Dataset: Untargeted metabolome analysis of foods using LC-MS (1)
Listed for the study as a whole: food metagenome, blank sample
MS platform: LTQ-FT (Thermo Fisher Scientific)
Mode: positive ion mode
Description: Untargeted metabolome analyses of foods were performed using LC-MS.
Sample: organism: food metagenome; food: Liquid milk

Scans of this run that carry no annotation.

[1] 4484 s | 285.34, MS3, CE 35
95.189 491
96.983 266
109.236 276
123.201 137
125.347 343
137.354 999
210.546 402
225.061 281
229.191 559

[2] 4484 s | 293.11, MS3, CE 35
95.156 63
106.955 146
108.918 51
133.212 208
135.354 47
163.008 54
194.956 195
197.112 150
207.249 60
209.383 69
210.851 53
219.114 129
220.995 57
231.161 48
235.330 193
237.095 999
247.306 57
249.644 45
251.144 50
257.225 90
265.369 193
275.182 827

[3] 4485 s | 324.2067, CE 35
212.121 24
268.156 999

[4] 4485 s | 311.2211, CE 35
94.909 17
124.986 19
137.137 13
138.896 14
170.916 12
177.155 11
178.956 11
181.181 11
185.176 10
210.878 20
212.926 12
223.104 16
225.285 27
231.284 19
237.174 74
253.218 21
255.058 167
265.154 12
275.151 72
283.309 11
293.117 999
301.770 18

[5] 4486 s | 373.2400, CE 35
116.927 114
148.013 119
164.908 84
179.789 131
195.138 90
213.147 200
265.304 157
279.233 999
281.334 824
282.259 90
328.177 84
337.279 164
339.115 290
354.861 870
356.387 79

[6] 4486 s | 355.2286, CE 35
157.000 32
161.133 31
196.904 20
209.077 24
211.102 24
221.198 48
225.169 39
231.110 21
241.252 23
255.302 22
257.308 12
258.941 31
261.252 14
270.324 68
281.000 25
285.240 13
307.299 27
313.875 185
319.368 24
331.292 12
335.321 22
337.267 999

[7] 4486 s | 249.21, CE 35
84.999 13
100.932 51
114.887 165
116.933 53
147.166 42
158.810 17
172.998 999
179.093 21
191.050 12
200.904 14
207.135 31
221.187 17
225.036 25
231.069 144

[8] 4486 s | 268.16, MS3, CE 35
132.091 15
212.180 999
252.184 52

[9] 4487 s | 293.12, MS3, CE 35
122.908 88
140.796 34
146.963 47
162.109 59
166.992 62
197.102 27
207.549 34
209.189 36
211.031 123
219.347 134
221.068 57
233.333 265
235.100 243
237.199 942
245.132 80
247.166 64
250.357 85
251.176 25
257.091 151
265.189 89
274.440 96
275.289 999

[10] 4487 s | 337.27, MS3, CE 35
108.786 89
120.910 143
122.921 133
139.057 160
144.864 108
181.187 56
191.117 104
194.940 172
207.211 46
211.095 117
214.945 188
216.979 41
225.168 100
231.292 253
233.409 40
243.382 177
261.332 424
283.583 84
291.027 82
293.350 158
309.518 41
319.209 999

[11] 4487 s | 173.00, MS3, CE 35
59.168 473
114.958 999
116.826 663

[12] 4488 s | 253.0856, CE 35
123.042 27
123.947 48
124.948 45
128.972 276
130.980 36
145.175 13
151.084 999
152.034 14
155.062 48
164.971 93
167.154 83
169.113 22
175.166 58
184.800 43
192.987 47
197.208 19
217.091 83
225.280 152
235.072 275
238.145 106
250.967 47
